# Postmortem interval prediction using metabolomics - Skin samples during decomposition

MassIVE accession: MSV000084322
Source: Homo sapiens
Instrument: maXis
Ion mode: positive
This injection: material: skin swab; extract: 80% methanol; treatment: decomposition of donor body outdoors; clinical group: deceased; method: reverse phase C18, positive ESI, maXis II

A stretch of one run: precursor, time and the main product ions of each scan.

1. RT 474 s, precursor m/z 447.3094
445.227 | 100
303.231 | 44
445.357 | 20
445.283 | 15
304.217 | 14
333.095 | 13
445.316 | 12
304.243 | 12
261.187 | 11
147.114 | 11

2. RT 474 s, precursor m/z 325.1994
325.200 | 100
265.255 | 4
323.294 | 3
323.153 | 2
266.225 | 2
235.204 | 2
184.168 | 2
269.095 | 2
241.211 | 2
266.251 | 2

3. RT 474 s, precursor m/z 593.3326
593.333 | 100
591.442 | 13
327.192 | 11
145.060 | 10
295.175 | 10
322.213 | 9
189.109 | 9
590.382 | 9
142.155 | 8
195.102 | 8

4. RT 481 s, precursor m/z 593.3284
593.328 | 100
537.263 | 20
279.238 | 8
293.204 | 7
591.396 | 7
590.457 | 6
481.209 | 5
482.233 | 5
204.138 | 5
296.239 | 5

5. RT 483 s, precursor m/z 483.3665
229.146 | 100
295.263 | 63
465.360 | 40
296.261 | 11
466.351 | 10
339.281 | 10
295.222 | 8
467.359 | 6
211.145 | 6
465.303 | 6

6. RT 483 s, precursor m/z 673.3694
673.372 | 100
671.512 | 44
407.200 | 36
117.088 | 33
145.072 | 30
671.471 | 28
239.141 | 27
325.344 | 26
349.248 | 26
401.210 | 25

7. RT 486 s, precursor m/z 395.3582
393.337 | 100
81.069 | 88
133.096 | 78
159.120 | 73
97.101 | 72
175.126 | 70
109.097 | 64
317.312 | 58
145.086 | 54
261.260 | 52

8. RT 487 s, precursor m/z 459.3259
457.366 | 100
297.264 | 47
439.348 | 43
411.360 | 41
301.221 | 34
245.182 | 31
243.211 | 29
457.306 | 26
411.312 | 21
413.354 | 20

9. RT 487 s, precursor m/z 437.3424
437.340 | 100
185.102 | 14
233.220 | 13
154.126 | 13
291.196 | 12
189.153 | 12
330.201 | 12
245.206 | 11
299.256 | 11
187.146 | 10

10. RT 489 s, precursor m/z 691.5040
691.507 | 100
689.514 | 13
389.250 | 10
447.311 | 9
688.497 | 9
689.397 | 7
447.270 | 6
479.250 | 6
331.213 | 5
322.225 | 5

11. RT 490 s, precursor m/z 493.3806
475.374 | 100
285.255 | 60
491.321 | 57
171.093 | 56
214.145 | 46
259.210 | 43
419.344 | 43
123.122 | 41
195.145 | 40
210.103 | 40

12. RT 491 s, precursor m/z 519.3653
311.258 | 100
337.214 | 76
109.087 | 75
196.099 | 72
131.088 | 71
389.364 | 65
498.378 | 64
174.139 | 63
330.223 | 61
346.300 | 61

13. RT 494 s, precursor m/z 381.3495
381.347 | 100
177.156 | 27
269.228 | 24
159.102 | 20
119.088 | 19
295.251 | 19
199.107 | 18
133.077 | 17
285.246 | 17
291.195 | 17

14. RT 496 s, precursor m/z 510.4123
228.165 | 100
508.366 | 95
507.356 | 72
323.295 | 71
170.114 | 56
508.326 | 23
493.416 | 20
99.071 | 19
265.260 | 19
211.148 | 18

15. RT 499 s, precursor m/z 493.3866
493.390 | 100
95.084 | 22
491.335 | 20
179.147 | 13
401.323 | 13
476.383 | 12
173.136 | 12
211.078 | 11
135.078 | 11
265.230 | 10

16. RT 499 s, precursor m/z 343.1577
163.076 | 100
164.078 | 21
106.038 | 19
265.259 | 16
341.186 | 13
341.265 | 12
191.091 | 10
255.118 | 7
105.915 | 4

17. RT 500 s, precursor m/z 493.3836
493.388 | 100
491.384 | 14
323.285 | 13
475.366 | 11
224.204 | 9
475.303 | 7
265.254 | 7
238.159 | 6
297.280 | 6
405.307 | 6

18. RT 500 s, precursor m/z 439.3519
439.347 | 100
233.147 | 49
437.346 | 39
176.137 | 36
215.141 | 33
205.156 | 32
421.278 | 26
351.301 | 25
403.391 | 25
422.360 | 25

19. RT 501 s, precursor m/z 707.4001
707.392 | 100
117.092 | 21
175.136 | 17
277.214 | 17
233.184 | 15
365.122 | 14
705.500 | 12
705.395 | 11
705.443 | 11
704.475 | 9

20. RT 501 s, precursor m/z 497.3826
260.214 | 100
323.295 | 49
242.210 | 46
215.131 | 41
224.194 | 41
479.361 | 37
480.372 | 22
479.430 | 16
171.116 | 15
353.279 | 15

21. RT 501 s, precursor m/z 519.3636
517.400 | 100
295.266 | 65
517.350 | 63
91.054 | 46
196.125 | 42
418.397 | 39
517.298 | 37
145.086 | 35
143.083 | 34
379.295 | 33

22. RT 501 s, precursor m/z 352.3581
352.358 | 100
312.328 | 12
312.307 | 8
125.129 | 5
171.132 | 5
88.109 | 5
263.072 | 5
208.175 | 4
97.099 | 4
170.157 | 4

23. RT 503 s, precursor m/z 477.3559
477.357 | 100
475.327 | 19
475.428 | 14
177.114 | 13
364.294 | 13
109.098 | 10
223.197 | 8
239.141 | 8
99.078 | 8
347.241 | 8

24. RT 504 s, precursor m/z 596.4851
240.195 | 100
578.477 | 64
241.198 | 54
579.487 | 31
314.233 | 30
212.199 | 22
594.435 | 18
279.243 | 17
170.110 | 15
258.201 | 15

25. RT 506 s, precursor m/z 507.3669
507.373 | 100
505.349 | 24
151.112 | 24
111.051 | 23
227.130 | 18
143.109 | 17
86.054 | 17
360.254 | 17
85.108 | 16
362.192 | 16

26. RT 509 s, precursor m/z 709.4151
707.401 | 100
707.492 | 50
707.460 | 37
365.144 | 36
280.229 | 27
495.340 | 23
389.269 | 23
118.060 | 22
273.186 | 22
706.483 | 22

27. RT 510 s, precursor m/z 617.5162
617.514 | 100
615.462 | 39
599.450 | 11
599.497 | 11
320.219 | 10
259.197 | 9
323.269 | 9
335.203 | 9
205.163 | 8
614.462 | 8

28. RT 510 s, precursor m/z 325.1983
325.200 | 100
323.281 | 16
194.998 | 10
209.196 | 7
97.100 | 7
141.167 | 7
323.245 | 4
309.190 | 2

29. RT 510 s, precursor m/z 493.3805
224.199 | 100
213.147 | 56
242.208 | 46
491.370 | 46
478.421 | 32
337.275 | 23
209.127 | 18
490.353 | 18
111.115 | 17
324.307 | 15

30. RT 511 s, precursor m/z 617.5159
617.507 | 100
615.453 | 41
319.230 | 28
615.494 | 25
615.327 | 23
614.425 | 20
599.471 | 17
335.232 | 15
117.079 | 13
155.090 | 13

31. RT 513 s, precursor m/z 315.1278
149.060 | 100
149.040 | 45
105.035 | 27
150.066 | 14
263.114 | 13
295.190 | 12

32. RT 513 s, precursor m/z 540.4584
138.085 | 100
538.441 | 75
323.267 | 66
99.045 | 57
224.206 | 55
224.177 | 53
229.092 | 48
252.246 | 45
129.099 | 44
280.265 | 44

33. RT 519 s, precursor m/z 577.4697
293.214 | 100
277.215 | 62
295.229 | 49
294.208 | 25
574.495 | 22
560.490 | 20
265.255 | 19
575.489 | 19
577.467 | 18
275.185 | 16

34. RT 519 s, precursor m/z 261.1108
261.111 | 100
207.183 | 2

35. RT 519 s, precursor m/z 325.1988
325.200 | 100
323.289 | 12
291.155 | 9
323.257 | 8
189.130 | 7
88.076 | 6
199.099 | 6
323.332 | 6
237.105 | 6
167.140 | 5

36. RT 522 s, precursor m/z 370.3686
228.179 | 100
233.226 | 95
327.089 | 94
352.360 | 82
368.386 | 77
145.091 | 74
123.095 | 72
335.205 | 71
325.327 | 66
201.155 | 65

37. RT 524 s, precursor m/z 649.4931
649.486 | 100
337.101 | 91
647.433 | 31
255.201 | 30
647.489 | 28
353.268 | 27
339.283 | 25
459.352 | 23
277.198 | 22
185.119 | 20

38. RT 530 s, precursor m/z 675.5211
675.519 | 100
673.505 | 88
365.141 | 30
365.114 | 16
466.234 | 15
337.082 | 14
337.120 | 14
672.496 | 14
252.289 | 12
177.121 | 11

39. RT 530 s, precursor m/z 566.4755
566.474 | 100
226.178 | 61
323.300 | 58
264.272 | 49
284.212 | 31
227.191 | 26
198.183 | 22
324.303 | 21
548.543 | 21
323.253 | 21

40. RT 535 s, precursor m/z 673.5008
673.497 | 100
671.495 | 10
323.290 | 7
656.539 | 4
335.219 | 4
392.247 | 3
671.580 | 3
340.287 | 3
195.118 | 3
233.076 | 3

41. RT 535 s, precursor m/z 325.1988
325.199 | 100
323.296 | 17
323.175 | 10
323.266 | 10
220.123 | 9
307.229 | 9
236.127 | 8
323.227 | 7
307.278 | 6
323.658 | 4

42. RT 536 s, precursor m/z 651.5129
323.297 | 100
651.520 | 91
337.111 | 84
337.092 | 71
649.467 | 43
648.480 | 41
339.277 | 40
275.209 | 38
213.140 | 34
321.286 | 26

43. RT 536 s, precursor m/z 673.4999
673.498 | 100
671.491 | 15
391.244 | 7
392.260 | 6
335.227 | 5
339.270 | 4
335.203 | 4
653.478 | 3
365.136 | 3
658.480 | 3

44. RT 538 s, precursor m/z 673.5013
673.506 | 100
671.485 | 11
323.294 | 6
391.260 | 6
658.490 | 5
335.214 | 5
207.150 | 4
167.109 | 4
337.255 | 4
199.137 | 3

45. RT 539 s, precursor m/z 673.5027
673.504 | 100
671.481 | 48
323.281 | 13
335.216 | 12
293.198 | 12
447.286 | 12
199.130 | 12
391.248 | 11
536.412 | 11
419.259 | 10

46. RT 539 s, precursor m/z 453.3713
453.365 | 100
203.180 | 37
81.074 | 20
393.363 | 20
109.103 | 16
250.227 | 15
125.094 | 14
251.279 | 14
97.064 | 14
139.057 | 14

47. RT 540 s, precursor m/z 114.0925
114.091 | 100
97.057 | 11

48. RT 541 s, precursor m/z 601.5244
601.518 | 100
433.320 | 12
583.518 | 10
231.218 | 8
183.132 | 8
321.245 | 7
295.266 | 7
189.122 | 7
249.189 | 7
259.202 | 7

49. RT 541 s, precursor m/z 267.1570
145.108 | 100
251.235 | 100
93.064 | 80
173.095 | 80

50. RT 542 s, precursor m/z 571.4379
569.496 | 100
174.115 | 71
568.474 | 70
279.228 | 51
568.436 | 43
321.250 | 34
317.206 | 33
225.176 | 30
127.107 | 29
95.050 | 29

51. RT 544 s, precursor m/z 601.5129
601.513 | 100
365.141 | 25
599.465 | 15
489.409 | 14
317.210 | 13
221.201 | 10
366.121 | 9
223.170 | 9
319.131 | 9
187.113 | 9

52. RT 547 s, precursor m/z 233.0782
233.074 | 100
134.046 | 8

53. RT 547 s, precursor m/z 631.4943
631.488 | 100
629.474 | 37
629.397 | 22
161.093 | 14
275.205 | 10
323.287 | 10
83.084 | 9
628.423 | 8
397.355 | 8
165.168 | 8

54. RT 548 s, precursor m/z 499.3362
265.260 | 100
127.106 | 87
481.398 | 65
243.163 | 62
255.150 | 56
303.702 | 53
184.140 | 49
193.103 | 49
237.072 | 49
340.280 | 45

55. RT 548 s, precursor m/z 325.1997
325.203 | 100
166.127 | 11
323.292 | 10
309.185 | 5
127.055 | 3

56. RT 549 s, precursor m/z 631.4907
631.488 | 100
629.479 | 36
629.463 | 35
615.492 | 22
323.285 | 22
275.193 | 21
333.242 | 16
337.278 | 13
615.409 | 13
174.147 | 13

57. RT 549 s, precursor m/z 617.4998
615.433 | 100
323.292 | 97
337.270 | 87
321.274 | 83
615.496 | 63
338.281 | 55
279.240 | 52
275.208 | 48
279.165 | 37
338.230 | 36

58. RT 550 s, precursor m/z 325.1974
325.200 | 100
253.175 | 17
123.106 | 11
323.324 | 7
254.807 | 3
309.279 | 3

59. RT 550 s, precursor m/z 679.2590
365.136 | 100
337.110 | 39
677.551 | 31
366.152 | 25
677.485 | 22
367.140 | 16
676.508 | 15
199.168 | 14
676.548 | 9
337.064 | 9

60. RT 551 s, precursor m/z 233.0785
122.529 | 100

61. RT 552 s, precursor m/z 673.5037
673.501 | 100
585.420 | 65
671.491 | 30
361.238 | 30
671.459 | 27
391.253 | 25
585.375 | 23
309.278 | 20
670.669 | 19
533.384 | 18

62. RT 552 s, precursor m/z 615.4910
615.487 | 100
323.294 | 57
335.262 | 50
337.268 | 48
275.206 | 28
613.463 | 28
111.079 | 22
247.185 | 21
257.194 | 19
307.180 | 19

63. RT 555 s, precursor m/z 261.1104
261.112 | 100
151.819 | 4

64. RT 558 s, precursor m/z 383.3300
383.329 | 100
97.108 | 26
301.302 | 17
381.322 | 17
242.097 | 12

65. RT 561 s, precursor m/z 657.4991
655.488 | 100
654.488 | 20
283.265 | 17
655.357 | 15
655.397 | 14
103.041 | 13
327.220 | 11
157.063 | 10
365.112 | 10
469.332 | 10

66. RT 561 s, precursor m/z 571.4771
411.358 | 100
411.288 | 31
412.376 | 26
290.217 | 25
337.113 | 22
231.214 | 20
149.069 | 20
280.224 | 20
266.289 | 19
423.351 | 19

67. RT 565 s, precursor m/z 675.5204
283.264 | 100
365.135 | 98
337.107 | 41
559.400 | 38
307.253 | 36
672.506 | 33
309.280 | 31
339.282 | 29
433.266 | 28
291.195 | 24

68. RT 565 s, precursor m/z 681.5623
681.553 | 100
365.135 | 72
337.098 | 42
679.543 | 29
338.113 | 23
366.136 | 19
311.235 | 16
366.108 | 14
365.055 | 13
323.301 | 12

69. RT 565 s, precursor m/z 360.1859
163.067 | 100
105.033 | 35
91.052 | 33
213.153 | 27
106.033 | 26
341.285 | 17
280.227 | 17
291.103 | 16
164.015 | 11
176.848 | 9

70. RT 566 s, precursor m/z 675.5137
283.265 | 100
675.523 | 94
561.415 | 29
365.151 | 27
673.504 | 25
529.377 | 21
284.269 | 17
265.245 | 16
543.400 | 15
166.116 | 15

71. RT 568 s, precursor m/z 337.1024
337.106 | 100
249.164 | 5
323.216 | 4
291.259 | 4
123.096 | 4
75.953 | 4
226.217 | 3
245.215 | 2
335.184 | 2
313.710 | 1

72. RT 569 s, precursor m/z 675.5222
283.265 | 100
675.528 | 90
365.141 | 61
307.264 | 28
545.349 | 28
365.087 | 26
169.134 | 24
337.111 | 22
545.398 | 19
546.378 | 19

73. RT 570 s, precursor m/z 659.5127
659.513 | 100
657.504 | 88
283.262 | 15
657.395 | 12
264.248 | 10
284.269 | 9
656.520 | 7
323.273 | 6
179.116 | 6
339.286 | 6

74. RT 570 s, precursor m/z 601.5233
599.459 | 100
319.190 | 88
319.223 | 68
175.137 | 45
323.262 | 43
331.222 | 38
318.210 | 36
345.204 | 34
244.169 | 33
151.150 | 33

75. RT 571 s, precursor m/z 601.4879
601.483 | 100
319.220 | 9
599.455 | 8
299.251 | 6
320.229 | 4
319.159 | 4
165.109 | 4
365.117 | 4
115.078 | 4
319.188 | 4

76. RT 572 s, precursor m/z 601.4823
601.486 | 100
599.472 | 18
319.223 | 16
319.198 | 9
175.158 | 6
366.148 | 5
211.191 | 4
255.245 | 4
317.225 | 4
234.178 | 4

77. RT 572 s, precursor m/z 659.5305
657.510 | 100
659.524 | 87
203.150 | 9
657.401 | 8
601.541 | 7
311.302 | 6
340.305 | 6
213.098 | 6
211.113 | 6
377.267 | 5

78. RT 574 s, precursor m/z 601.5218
601.513 | 100
227.217 | 20
337.277 | 18
365.140 | 15
95.078 | 15
298.277 | 14
599.501 | 14
185.136 | 13
319.220 | 13
599.335 | 13

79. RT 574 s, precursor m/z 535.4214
253.185 | 100
253.158 | 39
323.295 | 38
324.300 | 26
262.258 | 18
518.505 | 17
280.238 | 17
505.422 | 16
91.050 | 16
254.188 | 13

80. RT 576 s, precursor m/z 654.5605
338.111 | 100
337.093 | 65
601.505 | 57
339.281 | 57
602.526 | 42
617.521 | 28
619.505 | 26
337.281 | 19
311.257 | 17
337.262 | 16

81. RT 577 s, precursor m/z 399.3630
177.128 | 100
303.249 | 61
105.060 | 56
191.135 | 45
299.277 | 45
178.150 | 42
327.300 | 40
397.421 | 37
353.283 | 35
253.214 | 33

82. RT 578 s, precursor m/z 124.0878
124.084 | 100
124.058 | 25
124.271 | 7

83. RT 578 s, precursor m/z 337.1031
337.107 | 100
328.387 | 3
321.311 | 3
294.225 | 1

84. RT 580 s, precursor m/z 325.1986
325.202 | 100
187.146 | 13
177.003 | 12
323.187 | 12
138.003 | 7
286.040 | 7
235.921 | 6
209.123 | 5
267.114 | 5
313.121 | 4

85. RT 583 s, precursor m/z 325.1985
325.200 | 100
269.155 | 25
261.867 | 18
167.075 | 12
133.104 | 12
323.233 | 9

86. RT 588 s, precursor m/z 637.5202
617.524 | 100
323.302 | 62
339.277 | 57
340.305 | 51
634.567 | 47
285.099 | 42
355.249 | 42
279.208 | 37
635.475 | 37
603.529 | 37

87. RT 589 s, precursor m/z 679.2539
365.137 | 100
337.105 | 52
366.146 | 22
338.102 | 20
283.257 | 18
676.630 | 14
366.092 | 8
676.524 | 7
284.264 | 6
677.525 | 6

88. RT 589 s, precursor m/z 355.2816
355.277 | 100
209.162 | 28
345.024 | 17
353.270 | 14
174.054 | 13
339.746 | 4

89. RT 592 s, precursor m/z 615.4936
615.495 | 100
613.486 | 36
278.231 | 8
613.394 | 7
289.217 | 7
280.230 | 7
269.209 | 5
283.268 | 5
369.312 | 5
301.180 | 5

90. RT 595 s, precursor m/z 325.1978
325.202 | 100
323.205 | 7
228.152 | 3
305.123 | 2

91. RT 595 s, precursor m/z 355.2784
355.282 | 100
286.069 | 9
160.913 | 8
233.053 | 6
240.036 | 3

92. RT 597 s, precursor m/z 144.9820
121.966 | 100
144.981 | 98
133.977 | 13
132.962 | 12
134.938 | 7
122.970 | 7
133.958 | 6
136.975 | 6
131.965 | 6
103.934 | 6
